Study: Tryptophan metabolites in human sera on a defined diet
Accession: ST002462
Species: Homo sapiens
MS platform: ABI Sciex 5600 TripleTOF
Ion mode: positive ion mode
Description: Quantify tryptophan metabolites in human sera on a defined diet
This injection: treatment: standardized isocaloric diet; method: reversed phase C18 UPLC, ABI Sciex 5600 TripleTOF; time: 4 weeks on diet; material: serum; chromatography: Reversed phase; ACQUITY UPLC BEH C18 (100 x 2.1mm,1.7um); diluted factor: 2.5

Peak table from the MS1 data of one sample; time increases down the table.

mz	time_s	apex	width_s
383.338	9	2.7e2	14
158.169	9	1.5e2	14
221.179	9	1.4e2	14
151.936	9	1.3e2	11
243.994	9	1.3e2	9
166.102	9	1.2e2	11
131.130	9	9.7e1	18
188.109	9	9.7e1	14
188.957	9	6.3e1	28
236.964	14	5.2e2	30
200.095	14	4.4e2	14
241.276	14	3.9e2	16
391.326	14	3.9e2	21
127.160	14	3.3e2	11
235.194	14	3.3e2	11
130.086	14	3.2e2	16
113.116	14	3.2e2	11
152.084	14	3.1e2	14
173.096	14	3.0e2	14
110.970	14	2.8e2	16
194.137	14	2.6e2	25
226.283	14	2.1e2	18
219.918	14	1.9e2	18
104.078	14	1.7e2	11
121.075	14	1.6e2	11
146.946	14	1.4e2	16
466.502	14	1.2e2	16
282.309	14	9.5e1	21
79.004	14	7.5e1	18
68.998	14	7.0e1	32
103.967	16	6.5e1	23
167.124	16	6.1e1	14
153.068	16	4.6e1	18
186.129	16	4.0e1	18
201.907	16	3.7e1	18
115.017	16	3.4e1	16
275.921	21	8.9e1	18
158.017	21	5.8e1	32
358.243	23	2.4e2	14
281.080	23	2.1e2	18
327.112	23	1.8e2	14
226.287	23	1.7e2	14
171.165	23	1.4e2	14
257.274	23	9.9e1	18
355.147	23	9.7e1	18
213.946	23	8.3e1	18
215.996	23	7.6e1	11
122.975	23	7.4e1	23
232.139	23	6.3e1	23
175.057	23	5.5e1	28
105.078	23	3.2e1	14
112.085	25	5.5e1	34
159.061	25	3.5e1	18
129.081	28	7.1e2	23
127.050	28	5.2e2	9
225.281	28	4.3e2	14
205.106	28	3.5e2	16
135.957	28	3.0e2	23
115.973	28	2.9e2	34
369.358	28	2.7e2	18
197.146	28	2.1e2	16
241.279	28	1.9e2	21
163.956	28	1.8e2	11
171.096	28	1.8e2	16
116.082	28	1.7e2	16
464.491	28	1.6e2	9
218.952	28	1.6e2	18
155.121	28	1.5e2	23
131.980	28	1.4e2	21
184.902	28	1.4e2	18
155.986	28	1.3e2	9
191.955	28	1.1e2	18
170.096	28	1.1e2	11
239.115	28	1.0e2	18
270.308	28	1.0e2	37
303.919	28	9.5e1	14
125.106	28	9.1e1	9
111.126	28	7.1e1	11
146.095	28	6.6e1	16
69.019	28	5.6e1	23
172.073	28	5.3e1	14
107.094	28	4.2e1	21
341.130	30	7.1e1	14
116.984	30	5.9e1	23
116.117	30	3.2e1	18
137.145	30	2.8e1	11
177.072	32	9.4e1	18
143.096	32	8.7e1	18
181.116	32	5.6e1	21
148.052	32	4.8e1	18
207.159	32	4.7e1	14
206.011	32	3.4e1	18
123.128	32	3.2e1	23
217.126	35	1.1e2	18
115.062	35	4.5e1	23
112.016	39	5.9e2	9
111.019	39	5.9e2	9
67.026	39	4.9e2	9
56.968	39	4.0e2	11
71.934	39	2.4e2	9
182.980	39	2.0e2	9
61.011	39	2.0e2	14
125.997	39	1.5e2	18
151.051	39	8.8e1	14
139.089	39	4.8e1	18
239.184	42	1.5e2	34
146.178	42	1.5e2	14
115.096	42	1.4e2	14
170.109	44	7.2e2	18
197.121	44	6.7e2	16
335.163	44	5.4e2	16
84.087	44	4.7e2	11
178.076	44	4.3e2	18
476.963	44	4.2e2	11
340.971	44	3.7e2	11
116.080	44	3.4e2	11
189.179	44	3.0e2	23
185.060	44	1.3e2	21
70.070	44	1.1e2	14
256.990	44	8.1e1	11
215.076	44	7.1e1	14
313.071	46	4.8e2	16
413.314	46	4.1e2	16
395.085	46	3.6e2	11
449.063	46	2.7e2	16
343.065	46	2.2e2	11
393.343	46	1.3e2	14
351.139	46	9.0e1	14
463.081	48	6.9e2	14
352.028	48	9.2e1	9
326.924	48	9.0e1	11
213.095	48	8.4e1	11
273.196	48	7.8e1	11
211.162	48	4.7e1	9
124.935	48	3.9e1	9
158.483	51	1.5e2	14
207.072	51	1.4e2	14
497.376	51	1.2e2	11
216.037	51	9.7e1	11
312.949	51	8.8e1	11
429.289	51	5.0e1	11
355.098	53	7.3e2	16
491.091	53	2.5e2	14
160.984	53	1.9e2	11
108.958	53	1.1e2	11
190.931	53	9.1e1	11
479.056	53	8.3e1	11
214.079	55	1.9e2	23
146.131	58	5.9e2	18
298.087	58	5.8e2	9
371.145	58	3.5e2	16
320.070	58	2.3e2	7
167.047	58	1.8e2	18
177.106	58	1.4e2	23
138.066	60	4.3e2	9
85.035	60	4.0e2	16
146.096	60	1.4e2	9
145.063	62	4.6e2	9
235.118	62	2.6e2	12
349.153	62	2.3e2	14
241.180	65	6.9e2	16
234.007	65	6.5e2	12
187.077	65	6.2e2	14
249.135	65	5.7e2	12
219.070	65	4.7e2	9
148.111	65	3.9e2	7
213.145	65	3.1e2	7
231.121	65	3.1e2	9
242.183	65	2.2e2	14
69.038	65	1.8e2	9
188.075	65	1.2e2	18
239.265	65	1.0e2	21
157.112	65	9.6e1	9
68.016	67	4.2e2	9
130.978	67	2.0e2	7
112.965	67	1.6e2	9
136.075	67	1.0e2	11
117.944	67	7.0e1	11
102.063	69	7.2e2	9
56.053	69	6.2e2	16
216.145	69	1.4e2	11
101.012	71	1.6e2	7
200.149	74	6.5e2	11
391.330	74	4.8e2	9
140.107	74	2.6e2	11
246.084	74	2.6e2	16
159.043	74	2.6e2	18
125.074	74	1.7e2	14
149.060	74	1.4e2	14
125.106	74	1.0e2	16
102.100	74	9.3e1	14
109.075	74	7.7e1	7
181.117	74	7.5e1	23
69.074	76	1.1e2	18
175.009	78	1.3e2	16
192.979	78	8.6e1	14
188.109	78	3.9e1	25
215.039	83	2.2e2	11
143.094	83	5.5e1	16
257.276	83	5.4e1	14
